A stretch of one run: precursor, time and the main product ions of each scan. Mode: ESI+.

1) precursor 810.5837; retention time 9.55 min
mz,intensity
212.1650,131
240.1582,767
258.1695,338
276.1794,206
296.2578,121
483.3082,469
484.3094,170
497.3213,999
498.3256,203
515.3353,152

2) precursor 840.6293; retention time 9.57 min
mz,intensity
178.0867,526
196.0983,835
240.1606,749
282.2796,500
310.2746,549
459.3202,999
477.3293,467
487.3438,737
497.3186,437
541.3878,426

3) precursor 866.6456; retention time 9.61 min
mz,intensity
178.0873,390
196.0961,588
282.2804,448
310.2732,381
328.2854,305
485.3358,406
487.3503,999
503.3458,336
505.3621,658
513.3677,358

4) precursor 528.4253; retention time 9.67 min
mz,intensity
212.1663,252
240.1572,138
254.1745,999
255.1793,175
272.1860,643
273.1867,105
290.1949,109
340.2807,99
362.3412,160
363.3462,96

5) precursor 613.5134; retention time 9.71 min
mz,intensity
349.2863,334
350.2826,221
357.2765,425
367.2908,351
368.2798,346
385.3041,999
386.3034,522
403.3130,354
611.5161,226
613.5074,347

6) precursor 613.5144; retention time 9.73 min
mz,intensity
343.2953,484
349.2863,422
350.2721,337
357.2753,563
367.2943,358
368.2771,608
375.2845,356
385.3034,999
403.3133,832
613.5225,367

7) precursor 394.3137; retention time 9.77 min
mz,intensity
182.1534,149
209.1872,110
219.2070,101
293.2770,126
294.2845,118
310.3039,231
311.3098,147
379.3080,101
392.2160,95
392.3866,999

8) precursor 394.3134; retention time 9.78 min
mz,intensity
181.1147,106
191.1823,111
193.1922,85
199.9683,127
215.1870,132
237.1509,88
293.2800,142
310.3118,359
338.0825,91
392.3887,999

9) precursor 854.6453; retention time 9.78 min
mz,intensity
178.0870,574
196.0965,941
240.1591,369
268.2624,368
282.2772,389
310.2763,453
473.3372,999
487.3522,974
491.3456,469
505.3636,546

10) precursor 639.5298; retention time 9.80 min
mz,intensity
321.2549,297
340.2492,263
349.2848,365
357.2756,630
371.2876,239
375.2855,330
385.3059,718
403.3176,347
637.5253,946
639.5330,999

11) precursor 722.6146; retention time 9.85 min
mz,intensity
385.3175,222
386.3199,60
396.3214,32
397.3171,41
411.3329,374
412.3354,118
413.3479,999
414.3514,219
720.6008,47
722.6155,71

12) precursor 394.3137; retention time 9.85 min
mz,intensity
198.1856,54
199.9622,75
212.2018,115
226.2169,42
240.2287,62
268.2615,58
310.3155,44
311.3044,42
312.3263,291
392.3864,999

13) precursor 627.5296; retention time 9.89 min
mz,intensity
335.2702,354
371.2899,783
371.3172,388
372.2923,276
385.3103,294
389.2983,300
551.5135,316
552.5102,297
625.5430,999
627.5287,570

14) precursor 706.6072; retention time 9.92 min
mz,intensity
198.2220,140
371.3262,249
383.3250,999
384.3333,202
385.3240,414
397.3387,241
399.3341,355
411.3548,254
412.3608,92
413.3496,419

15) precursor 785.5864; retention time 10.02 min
mz,intensity
212.1673,497
226.1825,406
240.1604,735
241.1646,269
254.1742,752
258.1704,999
272.1843,759
273.1887,273
276.1831,507
511.3329,434

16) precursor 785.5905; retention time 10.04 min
mz,intensity
212.1666,362
226.1798,387
240.1585,726
241.1639,250
254.1751,673
258.1707,676
272.1852,999
276.1834,325
290.1964,293
529.3438,223

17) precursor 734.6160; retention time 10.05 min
mz,intensity
397.3406,836
398.3457,248
399.3340,105
411.3330,370
412.3363,100
413.3466,137
425.3472,999
426.3503,228
439.3620,51
734.6182,110

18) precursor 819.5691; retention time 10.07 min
mz,intensity
483.3587,64
518.3743,42
562.4065,125
563.3329,59
801.5555,46
816.5609,64
816.6182,51
817.5574,43
817.7725,40
819.5710,999

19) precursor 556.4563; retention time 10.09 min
mz,intensity
191.1416,90
240.1937,234
258.2075,120
282.2054,999
283.2066,208
300.2150,810
301.2198,103
318.2260,218
472.3229,98
554.3959,639

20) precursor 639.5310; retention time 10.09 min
mz,intensity
349.2822,415
350.2664,215
357.2735,332
367.2943,328
368.2779,385
375.2871,225
383.3006,316
385.3055,894
403.3196,664
639.5370,999

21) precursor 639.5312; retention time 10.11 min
mz,intensity
349.2848,346
357.2719,245
367.2982,394
368.2798,363
371.3244,210
383.2966,202
385.3061,999
386.3062,233
403.3161,444
639.5403,658

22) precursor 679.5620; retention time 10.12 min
mz,intensity
367.2906,317
383.2891,473
391.2554,527
397.3074,911
411.3205,396
415.3170,578
429.3344,355
465.3309,403
677.5649,356
679.5651,999

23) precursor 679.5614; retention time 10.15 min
mz,intensity
279.1341,274
383.2902,999
384.2892,291
397.3072,558
401.2964,473
411.3372,308
415.3150,408
619.5697,292
676.5323,313
679.5560,826

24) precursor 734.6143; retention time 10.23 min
mz,intensity
397.3160,88
399.3320,102
411.3320,370
412.3367,71
413.3470,278
425.3483,999
426.3521,281
427.3573,58
439.3594,45
734.6149,145

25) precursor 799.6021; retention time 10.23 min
mz,intensity
212.1647,585
240.1598,814
240.1953,437
258.1714,786
268.1927,845
272.1852,297
276.1844,309
284.1832,350
286.2016,999
525.3532,278

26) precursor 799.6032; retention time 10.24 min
mz,intensity
212.1689,227
240.1601,793
240.1955,494
258.1689,780
268.1905,999
276.1777,239
286.2021,762
304.2130,251
525.3513,444
543.3599,373

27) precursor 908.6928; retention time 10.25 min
mz,intensity
178.0864,529
196.0948,793
308.2938,476
324.2888,520
342.2989,648
501.3665,999
513.3658,942
519.3765,863
531.3765,738
555.3980,576

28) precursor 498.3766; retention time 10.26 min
mz,intensity
179.0893,65
198.2185,68
207.1166,999
223.1122,93
242.1101,53
242.2117,69
277.2581,78
451.3227,56
496.3915,75
496.4826,139

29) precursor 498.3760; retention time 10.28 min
mz,intensity
207.1180,999
208.1182,201
239.0960,43
241.1065,42
257.0964,36
302.2872,27
362.1526,26
431.4228,26
495.5635,30
496.4826,126

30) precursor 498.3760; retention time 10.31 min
mz,intensity
174.1011,35
207.1175,999
208.1196,204
208.1781,32
223.1100,44
241.1030,61
254.2560,36
301.1884,26
495.4647,44
496.4821,62

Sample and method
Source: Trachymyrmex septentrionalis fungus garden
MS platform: maXis
Material: fungus garden
Method: C18 reversed phase, ESI, maXis Q-TOF
Extract: dichloromethane/methanol
Title: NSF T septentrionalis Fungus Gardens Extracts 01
